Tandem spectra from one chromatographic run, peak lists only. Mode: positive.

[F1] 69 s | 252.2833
strong (>30%): 206.092 164.036 232.037 233.115
medium (5-30%): 177.959 215.167 234.028 205.193 224.007 207.004 189.123 191.085 117.057 230.082 204.026 209.072 133.047 228.803 195.118 176.174 220.947 234.972

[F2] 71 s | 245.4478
strong (>30%): 120.061 217.017 202.896 216.022 226.149 231.928 209.094 185.030 226.939 189.084 160.867 101.084
medium (5-30%): 217.214 218.115 235.935 227.163 167.084 129.147 207.962 186.928 183.096 137.928

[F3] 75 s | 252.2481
strong (>30%): 206.035 163.985
medium (5-30%): 178.134 232.063 206.983 233.053 205.084 233.237 234.053 215.105 224.073 145.079 116.104 209.100 220.991 224.826 187.053 193.077 139.095 119.081 121.075
weak (<5%): 209.983

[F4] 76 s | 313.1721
strong (>30%): 253.133 251.123 295.167 135.053 242.917 239.030 296.048 297.190 179.053 133.091 212.971 293.107 257.122 219.053 254.000 294.124 267.222
medium (5-30%): 125.167 110.115 195.054 207.053 284.986

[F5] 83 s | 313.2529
strong (>30%): 257.099 254.059 295.241 123.120 237.141 165.178 191.071 297.209 268.174 292.020 251.068 253.088 169.084 189.990 257.297 163.116 215.178 219.122 295.967
medium (5-30%): 296.971 111.153 278.211

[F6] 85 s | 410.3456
strong (>30%): 283.167 190.073 162.091 288.937
medium (5-30%): 336.130 284.043 391.262 289.158 363.682 163.073 392.312 134.062 379.110 393.435 342.761 191.017 284.229 288.148
weak (<5%): 311.959 393.052 326.803 232.018

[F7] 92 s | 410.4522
strong (>30%): 283.151 190.031 289.054
medium (5-30%): 284.118 162.050 336.142 134.141 392.084 190.980 267.105 355.262 312.075 338.199 391.269 353.803 393.281 192.115 299.991 284.309 392.896
weak (<5%): 389.197 368.678

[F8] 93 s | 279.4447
strong (>30%): 149.123 261.115 121.042 235.061 243.116 173.137 218.891 262.061 219.941 263.276 215.049 241.163 233.140 208.109 191.045 257.240 195.116
medium (5-30%): 259.936 254.843 244.106 137.118 149.977

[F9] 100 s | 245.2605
strong (>30%): 120.075 217.191 200.211 199.060 228.989
medium (5-30%): 187.175 216.966 198.074 225.032 214.928 225.956 226.088 175.079 226.980 216.745 201.178 223.053 183.072 233.902 216.022 147.146 235.991

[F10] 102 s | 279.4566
strong (>30%): 260.974 242.951 205.024 192.971 220.009 251.931 234.884 149.014 243.261 191.108 239.115 147.175
medium (5-30%): 262.022 233.137 173.084 194.996 207.016 256.811 242.209 258.044 250.957 187.209

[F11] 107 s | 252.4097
strong (>30%): 206.078 233.079 232.065
medium (5-30%): 207.099 164.025 178.079 116.125 177.854 235.006 205.137 149.046 191.102 147.084 163.108 234.086 157.973 217.105 215.195 179.072 187.088 188.958 116.959

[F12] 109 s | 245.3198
strong (>30%): 217.071 226.141 227.009 120.047
medium (5-30%): 222.991 161.002 194.084 199.146 215.061 183.066 214.872 185.084 221.957 184.147 200.870 225.022 200.046 117.139 187.178 121.084 202.833 163.022

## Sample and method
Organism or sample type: Fungi
Mass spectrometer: amaZon X
Preparation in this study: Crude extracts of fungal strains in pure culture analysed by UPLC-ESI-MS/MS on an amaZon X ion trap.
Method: UPLC-ESI-MS/MS, amaZon X
Material: crude extract of pure fungal culture
Setting: root endosphere isolate
Data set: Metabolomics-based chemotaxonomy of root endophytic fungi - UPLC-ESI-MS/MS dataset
